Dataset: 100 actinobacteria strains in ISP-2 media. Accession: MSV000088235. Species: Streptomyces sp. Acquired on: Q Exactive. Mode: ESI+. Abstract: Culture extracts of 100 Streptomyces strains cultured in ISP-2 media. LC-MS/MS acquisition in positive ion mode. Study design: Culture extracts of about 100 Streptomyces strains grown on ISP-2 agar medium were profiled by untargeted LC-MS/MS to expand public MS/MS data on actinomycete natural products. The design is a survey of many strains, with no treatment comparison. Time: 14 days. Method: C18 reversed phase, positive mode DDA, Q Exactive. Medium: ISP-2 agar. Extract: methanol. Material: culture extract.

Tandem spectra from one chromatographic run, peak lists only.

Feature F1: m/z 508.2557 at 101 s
strong (>30%): 110.0714 227.1141 391.2092 419.2042 508.2520
medium (5-30%): 129.1023 209.1035 213.1236 310.1755 311.1798 392.2124 408.2331 420.2067 437.2147 490.2423
weak (<5%): 156.0769 214.1271 223.1556 228.1177 373.1984

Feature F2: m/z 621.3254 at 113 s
strong (>30%): 213.1236 310.1764 407.2295
medium (5-30%): 126.0551 195.1130 408.2326

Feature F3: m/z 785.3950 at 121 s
strong (>30%): 213.1600 230.1139
medium (5-30%): 119.0817 185.1651 195.0767 212.1032 292.1295 293.1136 296.1974 310.1402 314.2076 333.1087 394.1614 411.1880 424.2556
weak (<5%): 231.1177 331.2344 393.1773 442.2670

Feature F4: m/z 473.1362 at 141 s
strong (>30%): 261.1270 331.1690 375.1589
medium (5-30%): 229.1550 332.1722

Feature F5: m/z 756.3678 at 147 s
strong (>30%): 213.1236
medium (5-30%): 116.0708 214.1269 229.1296 283.1404 397.1844 495.2572 516.2571 526.2413 544.2522
weak (<5%): 517.2595

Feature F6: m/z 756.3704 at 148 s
strong (>30%): 213.1236
medium (5-30%): 116.0708 229.1298 283.1404 495.2568 516.2569 526.2415 544.2520
weak (<5%): 212.1031 214.1270 397.1833

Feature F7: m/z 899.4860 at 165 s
strong (>30%): 211.1443 244.0933 300.1922 315.1667 343.1618 465.2103 483.2205 582.2892
medium (5-30%): 183.1495 199.1445 369.2139 383.2299 384.1519 397.2078 399.1886 401.2400 402.1624 414.2352 437.2156 440.2511 442.2304 501.2316 554.2943 555.2766 564.2783 572.3048 583.2927 600.3002

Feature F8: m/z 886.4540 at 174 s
strong (>30%): 229.1552 302.0988 369.2141 373.1725 401.1674 541.2262 640.2948
medium (5-30%): 169.0974 187.1080 215.1031 314.1718 330.1302 330.2030 345.1411 355.1623 426.1993 429.1983 442.1581 444.2096 460.1682 468.2824 472.2410 500.2361 514.2142 523.2158 559.2367 613.2827 658.3069

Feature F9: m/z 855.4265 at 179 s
strong (>30%): 213.1236 407.2295
medium (5-30%): 195.1130 310.1764 408.2326 447.1880
weak (<5%): 126.0551 350.1349

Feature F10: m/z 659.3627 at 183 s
strong (>30%): 259.0928 354.1665 372.1771
medium (5-30%): 129.1024 171.1130 175.1081 199.1807 227.1758 231.0978 241.0822 243.1346 288.1920 326.1714 355.1702 373.1805 439.2557 457.2658
weak (<5%): 213.0874 260.0965 316.1150 467.2516

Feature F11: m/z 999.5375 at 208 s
strong (>30%): 266.1503 284.1609 302.0988 369.2503 397.2451 510.3293 599.3776
medium (5-30%): 167.0818 173.0560 185.0924 227.1757 229.1187 355.1612 373.1730 379.2348 401.1672 438.1986 456.2104 482.3345 492.3187 514.2519 567.2413 569.2935 585.2521 656.3274 666.3093 684.3210 797.4062

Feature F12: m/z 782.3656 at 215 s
strong (>30%): 233.1652 261.1601 284.0803
medium (5-30%): 103.0213 120.0810 211.1445 227.1187 227.1760 239.1393 262.1639 266.0699 273.1239 340.2031 354.1226 368.1973 374.2442 386.2080 391.1177 392.1012 409.1284 453.2865 499.2909 503.1492 504.2025 521.1584 522.2108 651.2712 669.2821

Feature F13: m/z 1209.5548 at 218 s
strong (>30%): 795.3274 1209.5559
medium (5-30%): 284.1253 302.1505 512.2102 796.3269 908.4148
weak (<5%): 397.1865 399.1530 440.2265 969.4814 1023.4789

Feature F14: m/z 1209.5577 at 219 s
strong (>30%): 795.3276 1209.5533
medium (5-30%): 284.1238 302.1504 397.1836 512.2107 796.3287 908.4149
weak (<5%): 127.0637 138.9106 170.0590 171.1129 193.8456 371.8405 609.6835 786.8279 916.0735

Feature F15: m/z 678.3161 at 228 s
strong (>30%): 194.0484 219.1497 247.1445
medium (5-30%): 103.0215 120.0809 185.1653 211.1444 213.1600 227.1181 239.1397 245.1288 248.1477 255.1128 273.1235 302.0693 315.2077 319.0962 326.1875 338.2078 354.1814 360.2290 372.1924 403.1328 431.1277 432.1806 439.2711 502.2017 565.2333

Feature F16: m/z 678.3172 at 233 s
strong (>30%): 120.0809 194.0484 219.1495 233.1651 247.1445 261.1601 273.1237 319.0962 360.2283 431.1281
medium (5-30%): 185.1652 197.1287 211.1445 213.1600 225.1238 227.1183 245.1284 255.1127 315.2074 326.1871 368.1972 372.1922 386.2075 403.1317 418.1634 516.2163 565.2335 579.2485

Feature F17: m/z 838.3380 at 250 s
strong (>30%): 112.0507 497.2765
medium (5-30%): 120.0809 227.1758 233.1652 237.1236 243.1130 261.1599 271.1081 356.1974 374.2076 384.1922 402.2029 469.2821 498.2801 515.2887
weak (<5%): 209.1283

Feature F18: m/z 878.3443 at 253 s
strong (>30%): 152.0569
medium (5-30%): 120.0809 209.1288 233.1652 237.1238 243.1131 261.1602 271.1081 356.1974 384.1923 402.2034 469.2816 497.2765 515.2870
weak (<5%): 153.0409 199.1807 227.1759 498.2803

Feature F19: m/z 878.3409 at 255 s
strong (>30%): 152.0569
medium (5-30%): 233.1651 237.1235 243.1132 261.1599 271.1080 356.1971 374.2076 384.1921 402.2032 469.2806 497.2768 515.2860
weak (<5%): 209.1286 227.1759

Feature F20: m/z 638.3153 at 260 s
strong (>30%): 208.0607 237.1236 243.1131 271.1080 356.1973 384.1920 497.2765
medium (5-30%): 120.0808 199.1809 209.1289 233.1651 234.1681 244.1172 247.1445 261.1600 357.2014 385.1950 451.2710 469.2820 498.2798
weak (<5%): 262.1630 272.1114 366.1815

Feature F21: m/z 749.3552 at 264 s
strong (>30%): 233.1652 251.0699 261.1601
medium (5-30%): 120.0809 122.0272 199.1809 211.1443 227.1183 227.1756 239.1395 247.0751 255.1125 262.1635 273.1240 316.1659 329.2234 340.2018 358.1069 360.1591 368.1973 374.2441 376.1171 386.2082 425.1168 453.2868 507.2283 573.2391 749.3553

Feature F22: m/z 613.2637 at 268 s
strong (>30%): 120.0809 199.1807 233.1651 243.1132 261.1601 271.1081 356.1977 454.1741
medium (5-30%): 196.0972 209.1287 227.1758 234.1684 237.1239 261.1236 284.1976 288.1710 289.1185 316.1658 318.1815 341.0903 353.1111 359.1010 374.2076 384.1919 387.0957 402.2041 466.1946 500.1799

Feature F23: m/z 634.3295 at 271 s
strong (>30%): 233.1651 261.1601
medium (5-30%): 120.0809 136.0429 197.1286 199.1807 211.1442 219.1494 227.1758 239.1393 247.1444 249.1269 255.1131 261.0909 262.1638 273.1237 283.1117 316.1659 340.2021 345.1267 368.1974 373.1221 374.1747 374.2441 386.2081 390.1489 458.2115 521.2434

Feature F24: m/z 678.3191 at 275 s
strong (>30%): 120.0809 233.1652 261.1601 273.1237 373.1222 418.1644
medium (5-30%): 164.0379 199.1805 211.1445 227.1177 227.1755 234.1684 239.1393 245.1287 255.1133 262.1635 271.1447 307.0958 316.1653 340.2019 368.1970 386.2075 401.1166 453.2854 501.2163 519.2266 531.2499 564.2499

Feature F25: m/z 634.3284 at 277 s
strong (>30%): 233.1652 261.1601
medium (5-30%): 120.0809 136.0428 199.1808 211.1445 227.1183 227.1756 239.1395 240.1023 249.1270 255.1128 261.0908 262.1638 271.1439 273.1238 283.1115 316.1660 340.2022 345.1266 368.1975 373.1221 374.1752 374.2442 386.2079 453.2879 458.2113 521.2438

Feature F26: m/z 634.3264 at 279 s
strong (>30%): 233.1653 261.1601
medium (5-30%): 120.0809 136.0429 199.1806 211.1446 222.1129 227.1183 227.1755 239.1394 249.1271 255.1127 261.0907 262.1635 273.1238 283.1117 316.1661 340.2025 345.1277 356.1650 368.1974 373.1222 374.1747 374.2443 386.2081 458.2109 521.2434 555.2787

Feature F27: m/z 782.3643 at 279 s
strong (>30%): 233.1651 261.1601
medium (5-30%): 120.0810 199.1806 211.1445 222.1126 227.1180 227.1759 239.1391 247.0748 262.1635 266.0699 273.1235 284.0802 316.1662 329.2225 340.2021 360.1596 374.0905 374.2447 386.2082 392.1009 409.1277 453.2870 503.1491 522.2119 616.2325 669.2793

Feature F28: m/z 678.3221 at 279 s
strong (>30%): 233.1651 245.1287 261.1601 273.1237 386.2079
medium (5-30%): 120.0808 199.1806 211.1442 227.1183 227.1757 234.1692 239.1393 255.1130 262.1636 274.1271 329.2229 340.2024 341.1859 352.2236 358.2130 368.1971 373.1226 374.2443 387.2109 400.1527 499.2921
weak (<5%): 318.1814 418.1632

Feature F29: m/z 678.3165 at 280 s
strong (>30%): 233.1651 245.1287 261.1600 273.1236 386.2079
medium (5-30%): 120.0809 199.1807 211.1445 227.1180 227.1756 239.1393 255.1129 262.1635 274.1273 329.2229 340.2024 341.1860 352.2233 368.1974 373.1221 374.2446 453.2856 499.2921
weak (<5%): 289.1217 318.1813 358.2129 387.2115

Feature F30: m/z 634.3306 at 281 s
strong (>30%): 120.0808 233.1651 247.1444 261.1600
medium (5-30%): 199.1807 211.1443 219.1495 222.1127 227.1183 227.1757 239.1393 249.1269 255.1131 261.0909 262.1636 273.1238 283.1108 316.1661 340.2022 359.1064 368.1967 373.1221 374.1748 374.2441 386.2079 388.1542 458.2104 521.2430
